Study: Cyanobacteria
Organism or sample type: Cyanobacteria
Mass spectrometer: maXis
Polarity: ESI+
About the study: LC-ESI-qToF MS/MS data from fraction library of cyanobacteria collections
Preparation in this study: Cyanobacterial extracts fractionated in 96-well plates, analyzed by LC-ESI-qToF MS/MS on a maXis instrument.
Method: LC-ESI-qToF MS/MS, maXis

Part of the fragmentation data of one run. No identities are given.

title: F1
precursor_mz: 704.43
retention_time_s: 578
peak_list:
  147.11: 11
  158.96: 31
  159.96: 8
  226.95: 53
  289.09: 26
  290.10: 10
  294.93: 8
  305.07: 6
  345.16: 41
  346.16: 16
  348.08: 7
  349.08: 6
  361.14: 13
  362.92: 25
  401.22: 19
  404.14: 8
  417.20: 6
  430.91: 65
  431.92: 6
  494.57: 6
  495.26: 9
  551.33: 8
  566.88: 17
  648.35: 6
  663.45: 9
  701.40: 8
  704.42: 100
  704.79: 6

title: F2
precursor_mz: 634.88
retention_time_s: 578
peak_list:
  82.43: 7
  158.96: 56
  159.97: 7
  197.87: 7
  226.95: 100
  227.96: 7
  228.11: 7
  229.19: 6
  294.93: 9
  302.22: 6
  353.25: 10
  360.94: 9
  362.92: 64
  363.94: 8
  428.88: 8
  430.91: 95
  431.91: 13
  432.91: 6
  434.96: 6
  468.42: 6
  498.89: 28
  531.46: 6
  566.88: 13
  569.38: 5
  585.20: 6
  608.89: 6
  632.44: 7
  634.50: 6

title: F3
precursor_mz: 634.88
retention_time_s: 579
peak_list:
  90.98: 10
  158.96: 43
  196.86: 13
  226.95: 100
  227.97: 10
  282.31: 10
  292.96: 9
  294.93: 15
  295.02: 9
  296.34: 11
  336.93: 8
  347.21: 11
  362.92: 71
  362.99: 8
  363.93: 10
  364.91: 9
  421.23: 10
  430.91: 65
  431.92: 16
  432.92: 8
  498.91: 20
  499.90: 8
  569.37: 9
  597.40: 8
  631.45: 15
  632.45: 14
  633.29: 10
  634.86: 13

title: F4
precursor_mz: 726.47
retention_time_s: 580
peak_list:
  685.44: 100
  686.44: 46
  687.44: 11

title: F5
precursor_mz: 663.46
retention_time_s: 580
peak_list:
  158.96: 10
  199.03: 5
  226.95: 30
  228.18: 6
  249.14: 5
  253.88: 5
  256.27: 5
  278.97: 5
  330.32: 6
  362.92: 22
  363.16: 7
  383.14: 6
  384.14: 14
  430.92: 9
  439.20: 25
  440.20: 11
  456.84: 7
  495.27: 48
  496.27: 25
  497.27: 11
  525.83: 6
  551.33: 6
  552.33: 12
  607.39: 40
  608.39: 22
  661.46: 9
  663.46: 100
  663.77: 7

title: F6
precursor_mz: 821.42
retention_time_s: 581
peak_list:
  154.06: 8
  155.11: 5
  157.10: 5
  158.97: 11
  160.13: 5
  161.11: 10
  162.13: 10
  163.12: 6
  191.03: 5
  226.95: 13
  228.96: 7
  243.96: 7
  279.04: 6
  311.30: 5
  378.34: 5
  379.13: 6
  430.91: 5
  447.90: 5
  488.82: 6
  551.51: 7
  685.36: 6
  685.44: 100
  686.44: 55
  687.45: 19
  701.60: 5
  706.47: 5
  770.84: 5
  819.60: 13

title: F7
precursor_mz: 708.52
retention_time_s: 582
peak_list:
  158.96: 9
  226.95: 4
  345.16: 8
  439.20: 28
  440.21: 15
  495.27: 90
  496.27: 35
  497.27: 8
  551.33: 46
  552.33: 11
  553.34: 6
  607.39: 21
  608.39: 11
  663.45: 100
  664.46: 46
  665.47: 9
  705.43: 4
  706.42: 5
  708.51: 98

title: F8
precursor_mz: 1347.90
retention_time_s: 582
peak_list:
  685.44: 100
  686.44: 56
  687.44: 15
  688.44: 6
  1347.89: 10

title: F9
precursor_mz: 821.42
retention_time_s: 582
peak_list:
  92.70: 6
  156.14: 9
  158.10: 4
  160.11: 5
  161.10: 14
  163.12: 4
  164.15: 4
  226.95: 11
  362.93: 7
  496.89: 5
  685.44: 100
  685.54: 4
  686.44: 27
  687.44: 6
  687.52: 5
  688.44: 5
  703.45: 4
  725.37: 5
  821.43: 7

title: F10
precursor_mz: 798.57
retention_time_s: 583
peak_list:
  68.52: 6
  98.43: 6
  110.29: 6
  120.08: 7
  121.09: 6
  134.08: 6
  136.11: 100
  137.11: 22
  138.11: 6
  141.10: 7
  158.96: 12
  226.95: 33
  229.12: 6
  252.87: 7
  294.94: 6
  320.86: 6
  362.93: 10
  430.91: 8
  496.26: 6
  498.91: 10
  592.87: 6
  685.43: 19
  686.44: 30
  687.45: 7
  703.88: 6
  756.36: 6
  770.85: 6
  794.53: 6

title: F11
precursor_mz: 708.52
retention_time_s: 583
peak_list:
  226.95: 6
  404.92: 4
  439.20: 18
  440.21: 7
  495.27: 95
  496.27: 36
  551.33: 35
  552.33: 21
  553.33: 5
  607.39: 21
  608.39: 5
  663.45: 100
  664.46: 53
  665.46: 12
  687.47: 5
  705.43: 5
  706.43: 6
  708.51: 85

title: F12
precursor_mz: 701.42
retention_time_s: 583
peak_list:
  147.12: 13
  158.96: 50
  226.95: 100
  227.95: 11
  228.95: 13
  249.05: 7
  289.09: 12
  294.94: 8
  330.12: 7
  345.16: 8
  348.10: 8
  349.08: 7
  362.93: 22
  363.16: 9
  364.94: 7
  401.22: 19
  430.91: 67
  431.91: 16
  432.92: 7
  498.90: 32
  526.30: 8
  566.89: 33
  567.90: 12
  568.88: 7
  685.43: 8
  687.43: 10
  698.50: 11
  701.41: 60

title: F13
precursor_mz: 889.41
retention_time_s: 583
peak_list:
  158.96: 44
  178.71: 9
  221.16: 10
  225.14: 9
  226.95: 100
  227.15: 10
  227.95: 8
  228.14: 11
  229.07: 8
  229.14: 9
  230.24: 9
  232.12: 8
  294.94: 9
  301.17: 8
  362.93: 18
  403.26: 10
  465.90: 8
  470.91: 8
  495.28: 9
  495.57: 9
  540.87: 8
  566.89: 9
  609.89: 8
  685.44: 11
  686.44: 14
  687.44: 11
  819.54: 8
  887.75: 8

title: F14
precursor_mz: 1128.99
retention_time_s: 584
peak_list:
  120.99: 7
  158.96: 7
  197.97: 6
  200.94: 7
  226.95: 20
  228.96: 9
  310.92: 8
  395.27: 7
  430.91: 11
  439.79: 7
  466.53: 100
  467.53: 27
  468.26: 6
  468.48: 8
  468.54: 18
  498.90: 8
  566.90: 9
  685.44: 10
  686.43: 7
  770.84: 10
  850.74: 6
  1038.77: 6
  1043.32: 7
  1048.76: 6
  1062.21: 6
  1083.50: 8
  1089.24: 6
  1128.98: 16

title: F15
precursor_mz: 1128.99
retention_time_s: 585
peak_list:
  158.96: 5
  226.95: 19
  256.95: 4
  362.93: 7
  363.94: 5
  395.27: 5
  430.92: 10
  432.92: 4
  464.13: 5
  466.48: 5
  466.53: 100
  467.54: 26
  468.54: 13
  469.42: 5
  472.47: 5
  488.86: 5
  552.32: 4
  596.14: 4
  634.87: 5
  686.44: 5
  688.44: 4
  794.31: 5
  1014.33: 4
  1059.80: 5
  1062.24: 5
  1097.30: 4
  1125.77: 4
  1128.97: 9

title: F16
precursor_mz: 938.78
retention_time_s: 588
peak_list:
  158.96: 17
  226.95: 100
  227.95: 8
  228.95: 8
  242.93: 9
  277.18: 27
  278.18: 9
  279.16: 8
  283.26: 8
  322.89: 9
  362.93: 33
  430.91: 20
  498.89: 10
  499.92: 11
  507.14: 8
  566.89: 18
  582.88: 8
  597.78: 9
  634.88: 15
  635.89: 8
  685.42: 8
  702.87: 13
  703.84: 12
  715.82: 11
  770.86: 12
  839.84: 10
  843.39: 9
  872.72: 9

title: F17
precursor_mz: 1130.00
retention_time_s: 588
peak_list:
  158.96: 6
  225.76: 6
  226.95: 16
  243.94: 6
  270.99: 6
  299.17: 5
  354.89: 5
  362.92: 8
  376.10: 7
  400.22: 6
  430.93: 5
  463.22: 6
  466.53: 100
  466.61: 5
  467.54: 29
  468.54: 6
  494.56: 5
  542.91: 6
  631.81: 5
  655.97: 6
  685.44: 7
  913.01: 5
  995.32: 6
  1004.80: 6
  1042.81: 6
  1058.78: 7
  1116.08: 6
  1129.96: 9

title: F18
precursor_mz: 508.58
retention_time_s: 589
peak_list:
  201.21: 6
  212.24: 6
  226.95: 10
  256.30: 6
  256.33: 6
  270.32: 11
  284.29: 6
  340.35: 7
  372.99: 5
  430.91: 6
  464.52: 5
  471.12: 6
  505.52: 5
  506.57: 9
  508.58: 100
  508.69: 6

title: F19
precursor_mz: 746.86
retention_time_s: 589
peak_list:
  709.38: 100
  710.38: 27
  711.38: 12

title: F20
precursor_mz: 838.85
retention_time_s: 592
peak_list:
  120.65: 7
  137.46: 9
  158.96: 32
  173.08: 6
  174.13: 6
  175.12: 7
  177.14: 11
  195.10: 6
  226.95: 100
  227.95: 12
  235.15: 6
  294.94: 9
  362.93: 41
  363.90: 7
  388.88: 6
  430.91: 41
  431.92: 9
  431.96: 7
  437.22: 10
  498.91: 22
  566.89: 57
  567.89: 11
  622.55: 7
  634.87: 28
  701.39: 7
  702.86: 53
  770.85: 17
  838.83: 9

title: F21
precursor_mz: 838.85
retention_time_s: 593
peak_list:
  90.98: 4
  136.11: 4
  148.98: 5
  158.96: 20
  175.08: 4
  175.13: 4
  176.13: 8
  226.95: 100
  227.95: 7
  257.83: 5
  311.01: 4
  362.93: 19
  430.91: 29
  498.90: 17
  566.89: 66
  567.89: 6
  634.81: 4
  634.87: 15
  634.98: 4
  635.92: 9
  702.86: 46
  703.86: 6
  706.90: 5
  770.85: 17
  776.63: 4
  838.59: 5
  838.83: 8
  839.03: 6

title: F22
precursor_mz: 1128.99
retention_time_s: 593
peak_list:
  158.96: 6
  226.95: 14
  270.97: 8
  304.18: 7
  378.90: 6
  430.91: 12
  437.14: 5
  446.88: 5
  447.91: 6
  453.90: 6
  463.85: 12
  464.54: 6
  466.40: 8
  466.53: 100
  467.54: 45
  468.55: 9
  518.97: 5
  540.90: 5
  566.89: 8
  637.71: 5
  702.86: 6
  746.76: 5
  767.29: 5
  991.81: 7
  1061.76: 6
  1064.27: 6
  1126.81: 10
  1128.96: 17

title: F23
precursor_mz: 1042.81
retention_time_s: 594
peak_list:
  158.96: 8
  226.95: 100
  268.97: 9
  294.93: 20
  362.92: 41
  377.18: 8
  382.27: 12
  383.26: 8
  430.92: 39
  494.56: 9
  498.90: 12
  536.56: 8
  634.87: 16
  685.44: 16
  702.86: 18
  770.85: 36
  771.85: 12
  838.84: 13
  839.85: 10
  906.83: 25
  908.82: 11
  924.48: 8
  928.32: 10
  944.79: 8
  971.40: 9
  975.82: 9
  1008.82: 10
  1042.81: 13

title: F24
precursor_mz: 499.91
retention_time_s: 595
peak_list:
  90.97: 5
  100.43: 5
  111.13: 5
  152.85: 5
  158.96: 19
  160.97: 7
  226.95: 100
  227.95: 11
  294.94: 6
  299.88: 8
  362.92: 30
  363.93: 6
  430.85: 6
  430.90: 4
  431.91: 5
  433.00: 4
  435.02: 4
  495.50: 4
  496.57: 33
  496.65: 5
  496.83: 7
  497.33: 6
  497.50: 6
  497.57: 12

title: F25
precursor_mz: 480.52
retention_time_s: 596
peak_list:
  114.09: 5
  129.11: 4
  160.87: 5
  193.04: 5
  214.93: 5
  228.23: 5
  256.26: 16
  258.27: 5
  285.30: 5
  292.97: 8
  312.33: 6
  394.27: 5
  413.00: 5
  419.83: 6
  441.30: 3
  477.77: 6
  478.53: 4
  480.26: 5
  480.51: 100

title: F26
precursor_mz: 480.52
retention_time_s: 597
peak_list:
  184.89: 4
  200.19: 3
  226.95: 2
  228.23: 11
  242.28: 3
  256.26: 8
  257.26: 6
  270.27: 3
  270.30: 3
  298.32: 3
  340.35: 3
  441.30: 3
  442.31: 3
  465.53: 4
  475.33: 3
  480.41: 3
  480.51: 100
  480.65: 4

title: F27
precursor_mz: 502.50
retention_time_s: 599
peak_list:
  90.97: 5
  158.54: 2
  158.96: 4
  159.96: 2
  187.11: 3
  226.95: 12
  227.95: 2
  229.96: 3
  231.06: 2
  301.17: 2
  301.20: 3
  320.85: 2
  362.92: 2
  362.99: 2
  363.93: 2
  369.16: 2
  370.15: 2
  388.87: 3
  432.80: 3
  437.20: 2
  467.79: 2
  499.36: 5
  500.52: 11
  502.30: 2
  502.37: 4
  502.49: 100
  502.57: 3

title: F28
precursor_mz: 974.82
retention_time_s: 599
peak_list:
  226.95: 49
  227.96: 6
  294.94: 12
  295.95: 6
  309.76: 7
  309.84: 5
  313.02: 6
  316.32: 5
  362.93: 35
  363.93: 8
  430.91: 33
  466.53: 6
  480.51: 5
  483.84: 5
  494.56: 100
  494.68: 7
  495.08: 6
  495.57: 29
  496.56: 7
  498.90: 12
  566.89: 14
  634.87: 10
  702.86: 17
  770.84: 19
  838.84: 15
  906.83: 5
  910.27: 5
  974.81: 7

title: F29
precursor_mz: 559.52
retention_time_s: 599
peak_list:
  48.59: 10
  158.97: 7
  200.20: 8
  216.92: 6
  226.95: 13
  270.95: 9
  288.29: 9
  295.93: 8
  328.24: 10
  344.92: 11
  352.90: 6
  353.90: 8
  354.89: 6
  488.30: 8
  518.52: 8
  536.10: 8
  557.44: 30
  559.37: 23
  559.51: 100

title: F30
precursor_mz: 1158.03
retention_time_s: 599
peak_list:
  158.96: 5
  226.95: 9
  227.95: 5
  228.95: 5
  369.15: 5
  397.05: 5
  416.94: 7
  430.91: 5
  445.84: 7
  494.56: 100
  495.57: 53
  496.57: 8
  497.57: 6
  497.74: 5
  498.90: 7
  517.11: 5
  686.43: 5
  702.85: 8
  852.73: 6
  907.32: 5
  974.80: 6
  982.79: 5
  1004.85: 5
  1008.82: 5
  1072.21: 6
  1076.79: 5
  1110.80: 5
  1158.01: 8
